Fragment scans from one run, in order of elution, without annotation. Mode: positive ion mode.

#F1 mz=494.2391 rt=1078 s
TOP (over 70%) | 476.235
HIGH (30 to 70%) | 475.264, 449.183
MID (10 to 30%) | 477.148, 466.216, 465.217, 458.257, 447.154, 369.258, 333.209

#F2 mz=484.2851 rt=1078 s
TOP (over 70%) | 466.248, 254.119, 230.141
HIGH (30 to 70%) | 467.346, 353.010, 325.172, 212.214
MID (10 to 30%) | 465.244, 439.164, 244.185

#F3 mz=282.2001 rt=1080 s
TOP (over 70%) | 236.170, 226.085, 180.086
HIGH (30 to 70%) | 254.141, 182.057, 168.082
MID (10 to 30%) | 227.086, 181.050, 169.088, 167.074

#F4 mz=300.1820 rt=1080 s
TOP (over 70%) | 254.176
MID (10 to 30%) | 282.151, 255.172, 198.133
LOW (up to 10%) | 272.125, 236.049, 226.183, 185.107, 168.091

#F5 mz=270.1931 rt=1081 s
TOP (over 70%) | 224.180, 214.125
HIGH (30 to 70%) | 168.035
MID (10 to 30%) | 225.074, 215.087, 155.054
LOW (up to 10%) | 242.108, 226.104, 196.090, 155.994

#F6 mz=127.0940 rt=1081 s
TOP (over 70%) | 99.116
HIGH (30 to 70%) | 82.030
MID (10 to 30%) | 69.976
LOW (up to 10%) | 98.032

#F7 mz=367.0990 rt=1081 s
TOP (over 70%) | 277.060
HIGH (30 to 70%) | 349.054
MID (10 to 30%) | 278.090
LOW (up to 10%) | 350.055

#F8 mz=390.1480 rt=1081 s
TOP (over 70%) | 277.030
MID (10 to 30%) | 278.019, 259.080

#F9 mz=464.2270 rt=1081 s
TOP (over 70%) | 446.283, 436.136
HIGH (30 to 70%) | 447.244, 428.303, 418.179, 351.173
MID (10 to 30%) | 445.319, 435.160, 419.215, 350.174

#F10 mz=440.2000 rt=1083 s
TOP (over 70%) | 392.162
HIGH (30 to 70%) | 422.187, 394.159
MID (10 to 30%) | 423.187, 395.136, 393.138, 309.110
LOW (up to 10%) | 346.190, 327.156

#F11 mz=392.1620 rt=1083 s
TOP (over 70%) | 346.165, 261.038
HIGH (30 to 70%) | 347.210
MID (10 to 30%) | 279.074, 261.984, 233.133
LOW (up to 10%) | 280.064

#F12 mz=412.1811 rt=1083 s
TOP (over 70%) | 394.171, 326.077
MID (10 to 30%) | 395.165, 327.061
LOW (up to 10%) | 343.928, 322.156, 309.089

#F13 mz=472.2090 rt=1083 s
TOP (over 70%) | 444.202
MID (10 to 30%) | 454.180, 445.183
LOW (up to 10%) | 455.220, 426.187, 398.215

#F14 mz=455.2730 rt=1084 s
TOP (over 70%) | 437.334
HIGH (30 to 70%) | 426.237
MID (10 to 30%) | 436.250, 427.207, 419.272, 406.154, 325.189, 324.143, 282.075, 267.135

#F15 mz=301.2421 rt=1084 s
TOP (over 70%) | 283.199, 243.178
HIGH (30 to 70%) | 271.203, 265.213, 255.166, 241.141, 227.201, 225.201, 199.153
MID (10 to 30%) | 173.155

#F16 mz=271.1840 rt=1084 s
TOP (over 70%) | 225.232
HIGH (30 to 70%) | 253.173
MID (10 to 30%) | 243.180, 203.111
LOW (up to 10%) | 229.060, 226.183, 216.078, 215.167, 186.037, 157.068

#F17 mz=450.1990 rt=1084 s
TOP (over 70%) | 404.161
HIGH (30 to 70%) | 404.969
MID (10 to 30%) | 432.198, 423.186, 421.258
LOW (up to 10%) | 433.242, 431.334, 422.186, 405.921, 359.771

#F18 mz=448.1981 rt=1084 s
TOP (over 70%) | 430.195, 421.130, 420.207
HIGH (30 to 70%) | 431.136, 402.312, 392.121, 335.239
MID (10 to 30%) | 404.126, 403.236, 334.407

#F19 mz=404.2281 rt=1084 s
TOP (over 70%) | 336.193
HIGH (30 to 70%) | 194.070
MID (10 to 30%) | 386.138, 362.125, 348.211, 337.243, 330.869, 291.126, 239.175, 166.039

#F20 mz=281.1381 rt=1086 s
TOP (over 70%) | 263.058, 119.118
HIGH (30 to 70%) | 97.064
MID (10 to 30%) | 233.094, 215.040, 145.044, 137.090, 127.022
LOW (up to 10%) | 245.040, 120.035

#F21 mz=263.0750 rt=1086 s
TOP (over 70%) | 245.124, 233.080
HIGH (30 to 70%) | 119.037
MID (10 to 30%) | 127.059
LOW (up to 10%) | 109.024

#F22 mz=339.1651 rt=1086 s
TOP (over 70%) | 268.034, 267.088
MID (10 to 30%) | 321.044, 309.138, 286.108, 266.131
LOW (up to 10%) | 322.106, 311.149, 269.016, 226.216

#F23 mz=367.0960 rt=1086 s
TOP (over 70%) | 277.049
HIGH (30 to 70%) | 349.050
MID (10 to 30%) | 278.044
LOW (up to 10%) | 350.020

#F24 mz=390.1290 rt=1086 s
TOP (over 70%) | 277.050
MID (10 to 30%) | 278.032, 259.011
LOW (up to 10%) | 260.046

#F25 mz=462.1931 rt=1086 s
TOP (over 70%) | 349.013
MID (10 to 30%) | 445.179, 444.246, 443.301, 435.183, 434.112, 433.204, 349.995
LOW (up to 10%) | 417.209, 415.272

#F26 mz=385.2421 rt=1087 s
TOP (over 70%) | 339.298, 226.169
HIGH (30 to 70%) | 367.225, 254.130
MID (10 to 30%) | 341.259, 340.292, 238.121, 227.170, 208.129, 170.027

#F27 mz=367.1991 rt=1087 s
TOP (over 70%) | 282.085
HIGH (30 to 70%) | 254.201
MID (10 to 30%) | 349.168, 283.139
LOW (up to 10%) | 350.202, 339.287, 322.214, 281.074, 255.099, 244.996

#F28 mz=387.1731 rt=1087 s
TOP (over 70%) | 358.162
HIGH (30 to 70%) | 369.131, 281.011
MID (10 to 30%) | 368.194, 359.152, 340.193, 263.094
LOW (up to 10%) | 342.090, 289.239, 267.163

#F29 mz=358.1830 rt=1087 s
TOP (over 70%) | 289.098
MID (10 to 30%) | 307.070, 290.148, 287.158, 259.168
LOW (up to 10%) | 340.110, 211.169

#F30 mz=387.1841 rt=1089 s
TOP (over 70%) | 281.124
HIGH (30 to 70%) | 263.097
MID (10 to 30%) | 369.190, 265.049, 245.109, 233.103, 127.106, 119.048
LOW (up to 10%) | 203.153, 145.032

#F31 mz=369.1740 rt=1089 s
TOP (over 70%) | 249.084, 105.060
MID (10 to 30%) | 341.131, 307.911, 301.290, 289.192, 231.193, 173.010, 120.054, 119.034

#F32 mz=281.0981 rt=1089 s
TOP (over 70%) | 263.088
HIGH (30 to 70%) | 118.984
MID (10 to 30%) | 126.942, 97.099
LOW (up to 10%) | 279.310, 264.084, 215.025, 146.080, 145.013, 137.116

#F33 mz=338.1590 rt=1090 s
TOP (over 70%) | 267.095
HIGH (30 to 70%) | 266.129
MID (10 to 30%) | 320.149, 308.169, 285.093, 268.007

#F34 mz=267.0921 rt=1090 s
TOP (over 70%) | 239.100
MID (10 to 30%) | 257.073, 240.038, 238.044, 210.073
LOW (up to 10%) | 257.973, 211.016, 195.058, 169.010

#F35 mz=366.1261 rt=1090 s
TOP (over 70%) | 320.185
HIGH (30 to 70%) | 338.112, 321.183
MID (10 to 30%) | 339.189
LOW (up to 10%) | 349.119, 348.180, 337.162

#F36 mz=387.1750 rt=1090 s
TOP (over 70%) | 281.129
HIGH (30 to 70%) | 369.147, 263.103
MID (10 to 30%) | 265.096, 233.040, 127.066, 119.057
LOW (up to 10%) | 368.183, 342.108, 274.158

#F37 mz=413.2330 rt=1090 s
TOP (over 70%) | 385.233, 357.191
HIGH (30 to 70%) | 299.132
MID (10 to 30%) | 395.236, 386.200, 367.216, 358.142, 339.166, 300.115
LOW (up to 10%) | 254.093

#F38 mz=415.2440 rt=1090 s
TOP (over 70%) | 386.261, 358.196
HIGH (30 to 70%) | 396.300, 387.165, 300.238
MID (10 to 30%) | 397.185, 368.220, 357.126, 301.141, 299.192

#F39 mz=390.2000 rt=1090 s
TOP (over 70%) | 362.173
HIGH (30 to 70%) | 372.227
MID (10 to 30%) | 373.187, 371.283, 363.152, 361.301, 167.106
LOW (up to 10%) | 345.173, 344.131, 343.092

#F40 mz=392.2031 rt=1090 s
TOP (over 70%) | 373.234, 363.230
HIGH (30 to 70%) | 364.180
MID (10 to 30%) | 374.138, 346.218, 345.351, 307.250, 291.100, 263.247, 262.179

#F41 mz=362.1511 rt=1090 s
TOP (over 70%) | 291.115
MID (10 to 30%) | 345.156, 309.135, 292.127
LOW (up to 10%) | 344.122, 343.373, 334.085, 333.122, 317.211, 277.145

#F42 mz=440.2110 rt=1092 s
TOP (over 70%) | 392.204
HIGH (30 to 70%) | 422.162
MID (10 to 30%) | 423.153, 394.152, 393.163, 309.077
LOW (up to 10%) | 395.151, 346.156, 327.135, 310.057

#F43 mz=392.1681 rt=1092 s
TOP (over 70%) | 346.158, 261.012
HIGH (30 to 70%) | 347.130, 279.123
MID (10 to 30%) | 280.079, 262.077, 233.104
LOW (up to 10%) | 324.284, 307.028, 234.050

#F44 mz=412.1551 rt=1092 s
TOP (over 70%) | 394.113, 326.114
MID (10 to 30%) | 395.149, 327.122
LOW (up to 10%) | 393.210, 383.115, 322.139, 309.020, 299.111, 293.084

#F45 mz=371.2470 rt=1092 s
TOP (over 70%) | 353.245
HIGH (30 to 70%) | 335.238
MID (10 to 30%) | 354.230
LOW (up to 10%) | 336.240, 317.233

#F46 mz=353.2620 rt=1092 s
TOP (over 70%) | 335.238
HIGH (30 to 70%) | 317.252
MID (10 to 30%) | 336.274, 279.141, 271.162
LOW (up to 10%) | 318.228, 293.258, 253.176, 239.200, 159.103

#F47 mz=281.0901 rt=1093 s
TOP (over 70%) | 263.063, 119.055
HIGH (30 to 70%) | 97.029
MID (10 to 30%) | 244.963, 145.022, 137.052, 127.044
LOW (up to 10%) | 233.103, 215.030, 109.083

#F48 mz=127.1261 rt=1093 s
TOP (over 70%) | 99.099
HIGH (30 to 70%) | 82.048
MID (10 to 30%) | 70.071
LOW (up to 10%) | 98.084

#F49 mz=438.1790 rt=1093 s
TOP (over 70%) | 392.184
MID (10 to 30%) | 420.159, 419.305, 393.094, 307.035
LOW (up to 10%) | 410.175, 391.302

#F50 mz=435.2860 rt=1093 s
TOP (over 70%) | 417.233
HIGH (30 to 70%) | 418.136, 408.249, 407.174, 391.251, 345.106, 322.183
MID (10 to 30%) | 389.227, 305.215, 260.961

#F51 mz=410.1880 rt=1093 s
TOP (over 70%) | 325.092
HIGH (30 to 70%) | 392.183
MID (10 to 30%) | 393.212, 343.119, 342.153, 326.018, 324.221
LOW (up to 10%) | 391.187, 364.195, 297.088

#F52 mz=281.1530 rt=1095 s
TOP (over 70%) | 263.106, 119.079
HIGH (30 to 70%) | 97.071
MID (10 to 30%) | 215.174, 145.051, 126.935, 108.946
LOW (up to 10%) | 244.993, 120.076

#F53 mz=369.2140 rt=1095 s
TOP (over 70%) | 351.330, 341.169
HIGH (30 to 70%) | 352.174, 342.049, 340.131, 323.924, 322.110, 313.212
MID (10 to 30%) | 350.115, 239.152

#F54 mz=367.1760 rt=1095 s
TOP (over 70%) | 340.080, 339.205, 322.135, 321.151
HIGH (30 to 70%) | 350.009, 349.122
MID (10 to 30%) | 338.080, 324.081, 298.043, 293.123

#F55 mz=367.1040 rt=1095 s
TOP (over 70%) | 277.127
HIGH (30 to 70%) | 349.092
MID (10 to 30%) | 278.058
LOW (up to 10%) | 350.056

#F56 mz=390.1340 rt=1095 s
TOP (over 70%) | 277.071
MID (10 to 30%) | 278.080, 259.038

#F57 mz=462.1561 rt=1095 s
TOP (over 70%) | 349.132
HIGH (30 to 70%) | 445.382, 444.262, 443.312, 435.220, 433.232, 417.177, 350.114
MID (10 to 30%) | 434.124, 415.209

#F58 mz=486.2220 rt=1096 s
TOP (over 70%) | 468.188, 458.256
MID (10 to 30%) | 459.255, 440.209, 412.151
LOW (up to 10%) | 469.087, 467.329, 430.202, 338.072, 232.179

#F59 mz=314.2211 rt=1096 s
TOP (over 70%) | 297.145, 215.133
HIGH (30 to 70%) | 253.142, 229.116, 183.132
MID (10 to 30%) | 298.135, 217.092, 216.152, 184.131, 171.144

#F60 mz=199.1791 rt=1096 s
TOP (over 70%) | 86.062
HIGH (30 to 70%) | 171.100, 153.184, 136.087
MID (10 to 30%) | 181.145, 154.098, 143.087
LOW (up to 10%) | 172.152, 169.960, 137.092

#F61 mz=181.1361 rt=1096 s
TOP (over 70%) | 153.161
HIGH (30 to 70%) | 86.056
MID (10 to 30%) | 165.110, 136.162, 113.077
LOW (up to 10%) | 154.104, 70.007, 68.061

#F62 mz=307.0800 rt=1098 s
TOP (over 70%) | 279.092
MID (10 to 30%) | 297.099, 280.043

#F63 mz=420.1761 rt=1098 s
TOP (over 70%) | 263.034
MID (10 to 30%) | 402.227, 401.281, 392.086, 374.165, 291.104, 264.031
LOW (up to 10%) | 403.195, 391.230, 377.192

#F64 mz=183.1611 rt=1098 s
TOP (over 70%) | 155.168, 138.111
LOW (up to 10%) | 139.127, 69.981

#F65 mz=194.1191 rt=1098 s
TOP (over 70%) | 166.116
HIGH (30 to 70%) | 175.099, 167.117, 165.029, 152.032, 70.020
MID (10 to 30%) | 179.150, 138.180, 105.023, 98.048

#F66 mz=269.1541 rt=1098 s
TOP (over 70%) | 224.165
HIGH (30 to 70%) | 177.116, 122.117
MID (10 to 30%) | 241.132, 225.266, 178.102, 174.163
LOW (up to 10%) | 252.159, 170.106, 120.091

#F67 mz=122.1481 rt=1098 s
TOP (over 70%) | 80.058
HIGH (30 to 70%) | 107.057, 68.045
MID (10 to 30%) | 105.081, 94.105, 54.959
LOW (up to 10%) | 95.081

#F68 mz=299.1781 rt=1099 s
TOP (over 70%) | 284.094
HIGH (30 to 70%) | 271.163, 243.109
MID (10 to 30%) | 285.045, 272.094, 269.115, 254.135
LOW (up to 10%) | 281.121, 253.113, 244.131

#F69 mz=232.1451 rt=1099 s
TOP (over 70%) | 204.078
MID (10 to 30%) | 205.020
LOW (up to 10%) | 188.958, 188.041

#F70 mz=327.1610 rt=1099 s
TOP (over 70%) | 309.125
HIGH (30 to 70%) | 310.193, 299.173, 298.127
MID (10 to 30%) | 308.160, 300.145, 283.161, 282.104, 281.183, 133.140

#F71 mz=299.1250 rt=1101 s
TOP (over 70%) | 284.119
HIGH (30 to 70%) | 271.141
MID (10 to 30%) | 285.083, 243.146
LOW (up to 10%) | 281.095, 272.107, 269.097, 253.093, 239.102

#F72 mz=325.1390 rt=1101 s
TOP (over 70%) | 310.038
HIGH (30 to 70%) | 297.181
MID (10 to 30%) | 310.975, 307.196, 298.163, 296.122, 295.109, 283.037, 282.083, 279.055

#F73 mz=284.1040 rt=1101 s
TOP (over 70%) | 255.079
HIGH (30 to 70%) | 256.091, 254.079
MID (10 to 30%) | 269.031, 267.080, 253.102
LOW (up to 10%) | 257.127, 241.078, 238.091, 226.058

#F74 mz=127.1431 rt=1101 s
TOP (over 70%) | 99.074
HIGH (30 to 70%) | 82.072
MID (10 to 30%) | 70.062
LOW (up to 10%) | 100.106

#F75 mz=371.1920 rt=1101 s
TOP (over 70%) | 353.255
HIGH (30 to 70%) | 335.268
MID (10 to 30%) | 354.221, 352.185, 343.234
LOW (up to 10%) | 344.107, 342.271, 327.229, 325.158, 317.327

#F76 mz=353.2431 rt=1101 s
TOP (over 70%) | 335.228
HIGH (30 to 70%) | 317.275
MID (10 to 30%) | 336.165, 307.237, 279.187, 271.052
LOW (up to 10%) | 326.270, 293.125, 253.093, 239.082

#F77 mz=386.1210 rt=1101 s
TOP (over 70%) | 358.137
MID (10 to 30%) | 359.114, 357.152

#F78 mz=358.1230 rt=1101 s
TOP (over 70%) | 340.130
HIGH (30 to 70%) | 341.105, 244.127
MID (10 to 30%) | 245.127
LOW (up to 10%) | 329.105, 289.094, 273.116

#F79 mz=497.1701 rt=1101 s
TOP (over 70%) | 479.260, 451.157
HIGH (30 to 70%) | 469.220, 311.170, 293.080
MID (10 to 30%) | 480.300, 452.164, 312.077, 294.079, 265.093

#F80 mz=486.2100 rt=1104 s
TOP (over 70%) | 468.213, 458.228
MID (10 to 30%) | 467.246, 459.196, 440.228, 412.189
LOW (up to 10%) | 469.121, 457.285, 430.178, 338.218

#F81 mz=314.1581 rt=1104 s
TOP (over 70%) | 297.183, 215.092
HIGH (30 to 70%) | 229.149
MID (10 to 30%) | 298.135, 285.174, 253.234, 217.127, 183.122, 171.056
LOW (up to 10%) | 205.000

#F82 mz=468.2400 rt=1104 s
TOP (over 70%) | 450.256
MID (10 to 30%) | 451.214, 432.181, 379.198, 366.130, 348.142, 329.239, 320.159
LOW (up to 10%) | 449.389, 338.081

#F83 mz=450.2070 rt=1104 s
TOP (over 70%) | 432.211, 366.096, 320.083
HIGH (30 to 70%) | 348.107, 329.175
MID (10 to 30%) | 433.195, 414.153, 367.094, 338.088, 311.233

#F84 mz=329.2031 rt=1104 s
TOP (over 70%) | 311.147, 301.268, 215.172
HIGH (30 to 70%) | 312.244, 259.144, 254.984, 241.173
MID (10 to 30%) | 310.208, 302.216, 245.123

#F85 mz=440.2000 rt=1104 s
TOP (over 70%) | 392.168
HIGH (30 to 70%) | 422.194, 394.176, 393.149
MID (10 to 30%) | 423.166, 421.247, 309.118
LOW (up to 10%) | 412.124, 395.203, 327.167

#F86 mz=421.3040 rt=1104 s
TOP (over 70%) | 392.126
HIGH (30 to 70%) | 404.290, 403.270, 376.121, 335.278, 291.150
MID (10 to 30%) | 393.188, 379.323, 375.196, 309.148

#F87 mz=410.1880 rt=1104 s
TOP (over 70%) | 325.055
HIGH (30 to 70%) | 392.168, 324.187
MID (10 to 30%) | 393.316, 343.062, 342.116, 337.156, 325.972
LOW (up to 10%) | 382.110, 291.052

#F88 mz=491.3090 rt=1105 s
TOP (over 70%) | 473.360
HIGH (30 to 70%) | 455.272
MID (10 to 30%) | 474.169, 472.286, 463.222, 437.320
LOW (up to 10%) | 464.288, 462.395, 454.277, 405.275

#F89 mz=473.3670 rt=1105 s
TOP (over 70%) | 455.324
HIGH (30 to 70%) | 437.385
MID (10 to 30%) | 456.340
LOW (up to 10%) | 454.286, 438.430, 419.292, 387.291, 303.130, 273.156, 211.222

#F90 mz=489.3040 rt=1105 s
TOP (over 70%) | 471.308
HIGH (30 to 70%) | 472.145
MID (10 to 30%) | 462.206, 461.212, 453.341, 359.160
LOW (up to 10%) | 446.229, 445.001, 443.181, 263.057

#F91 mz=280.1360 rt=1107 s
TOP (over 70%) | 265.104
MID (10 to 30%) | 252.148, 198.155
LOW (up to 10%) | 266.082, 238.080, 210.100

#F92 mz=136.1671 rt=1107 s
TOP (over 70%) | 68.000
HIGH (30 to 70%) | 80.046
MID (10 to 30%) | 69.000
LOW (up to 10%) | 94.067

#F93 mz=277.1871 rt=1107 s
TOP (over 70%) | 249.245
HIGH (30 to 70%) | 221.135
MID (10 to 30%) | 259.203
LOW (up to 10%) | 250.166, 241.165, 231.139, 217.235, 203.213, 193.112, 178.963

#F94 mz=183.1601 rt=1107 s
TOP (over 70%) | 155.174, 138.174
MID (10 to 30%) | 127.089
LOW (up to 10%) | 156.095, 139.120, 70.061

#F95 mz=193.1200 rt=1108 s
TOP (over 70%) | 151.047
HIGH (30 to 70%) | 175.131, 166.047, 165.035
MID (10 to 30%) | 164.110, 152.019, 147.153, 137.031, 123.121, 70.034

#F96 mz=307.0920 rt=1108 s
TOP (over 70%) | 279.065
MID (10 to 30%) | 297.123, 280.045
LOW (up to 10%) | 298.062

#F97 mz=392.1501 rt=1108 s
TOP (over 70%) | 307.113
MID (10 to 30%) | 325.076, 308.056
LOW (up to 10%) | 375.123, 374.094, 346.187, 324.074, 279.096

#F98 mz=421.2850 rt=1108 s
TOP (over 70%) | 403.250
HIGH (30 to 70%) | 393.166, 264.068, 263.160
MID (10 to 30%) | 392.080, 377.151, 375.273, 365.213, 292.076, 291.148

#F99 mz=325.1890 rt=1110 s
TOP (over 70%) | 310.099
HIGH (30 to 70%) | 307.165, 298.182, 297.144, 296.153
MID (10 to 30%) | 293.092, 280.052, 279.070, 265.893, 237.772

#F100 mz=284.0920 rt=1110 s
TOP (over 70%) | 255.056
HIGH (30 to 70%) | 256.113, 254.112
MID (10 to 30%) | 269.030, 267.075, 257.152, 253.072, 241.105
LOW (up to 10%) | 227.150, 226.029

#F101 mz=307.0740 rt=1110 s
TOP (over 70%) | 279.096
MID (10 to 30%) | 297.107, 279.997
LOW (up to 10%) | 278.106

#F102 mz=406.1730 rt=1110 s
TOP (over 70%) | 387.241, 263.107
HIGH (30 to 70%) | 388.170
MID (10 to 30%) | 378.203, 377.240, 369.203, 361.214, 360.210, 291.078, 264.119

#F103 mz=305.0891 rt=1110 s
TOP (over 70%) | 277.081
MID (10 to 30%) | 295.075, 278.067
LOW (up to 10%) | 296.108

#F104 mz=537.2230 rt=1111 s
TOP (over 70%) | 422.142
HIGH (30 to 70%) | 519.181, 518.257, 509.207
MID (10 to 30%) | 520.149, 508.216, 492.225, 491.091, 423.182, 406.168

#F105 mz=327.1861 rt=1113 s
TOP (over 70%) | 309.152
HIGH (30 to 70%) | 310.152, 299.098, 298.156
MID (10 to 30%) | 311.255, 308.221, 300.148, 281.133, 177.183, 133.047

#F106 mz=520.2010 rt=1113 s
TOP (over 70%) | 502.213
HIGH (30 to 70%) | 503.171, 492.209
MID (10 to 30%) | 504.050, 501.320, 493.258, 475.122, 474.190
LOW (up to 10%) | 491.129, 281.972

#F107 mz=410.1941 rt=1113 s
TOP (over 70%) | 188.094
MID (10 to 30%) | 393.184, 381.171, 263.191, 245.106, 189.097
LOW (up to 10%) | 382.228, 279.090

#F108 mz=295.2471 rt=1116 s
TOP (over 70%) | 249.093
HIGH (30 to 70%) | 277.186, 267.107, 239.064, 182.092
MID (10 to 30%) | 266.157, 250.108, 222.120, 210.153, 136.083

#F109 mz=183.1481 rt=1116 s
TOP (over 70%) | 155.160, 138.172
MID (10 to 30%) | 127.115
LOW (up to 10%) | 156.177, 139.175, 70.034

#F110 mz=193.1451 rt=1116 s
TOP (over 70%) | 175.125, 165.100
HIGH (30 to 70%) | 166.135, 164.162, 151.022, 70.004
MID (10 to 30%) | 152.104, 121.121, 107.128, 105.015

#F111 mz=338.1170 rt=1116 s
TOP (over 70%) | 310.113
HIGH (30 to 70%) | 292.097
MID (10 to 30%) | 311.075
LOW (up to 10%) | 309.252, 293.060

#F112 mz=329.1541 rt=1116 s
TOP (over 70%) | 283.222
HIGH (30 to 70%) | 258.103
MID (10 to 30%) | 301.195, 284.135, 197.116, 136.122
LOW (up to 10%) | 311.099, 310.034, 212.162, 170.021

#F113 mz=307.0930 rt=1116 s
TOP (over 70%) | 279.094
MID (10 to 30%) | 297.107, 280.028

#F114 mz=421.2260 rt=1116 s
TOP (over 70%) | 403.221, 263.013
HIGH (30 to 70%) | 393.216, 264.004
MID (10 to 30%) | 402.189, 392.144, 379.192, 376.160, 375.161, 307.182

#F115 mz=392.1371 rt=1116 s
TOP (over 70%) | 307.071
MID (10 to 30%) | 325.066, 308.072
LOW (up to 10%) | 375.296, 374.165, 324.097, 279.128

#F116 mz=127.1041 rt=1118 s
TOP (over 70%) | 82.056
HIGH (30 to 70%) | 70.094
MID (10 to 30%) | 98.106
LOW (up to 10%) | 109.138, 71.075

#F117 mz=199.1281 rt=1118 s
TOP (over 70%) | 86.033
HIGH (30 to 70%) | 153.123, 136.140
MID (10 to 30%) | 181.111, 171.141, 154.112, 143.064
LOW (up to 10%) | 172.077, 170.189, 157.137

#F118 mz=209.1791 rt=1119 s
TOP (over 70%) | 191.104, 181.170
HIGH (30 to 70%) | 192.054, 164.094, 86.111
MID (10 to 30%) | 180.222, 166.076, 165.058, 163.143, 149.096

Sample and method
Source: Trichophyton erinacei
Acquired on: Orbitrap Fusion
Material: culture broth extract
Extract: HP-20 resin, acetone eluate
Medium: Sabouraud dextrose broth
Strain: IMI 101051
Dataset: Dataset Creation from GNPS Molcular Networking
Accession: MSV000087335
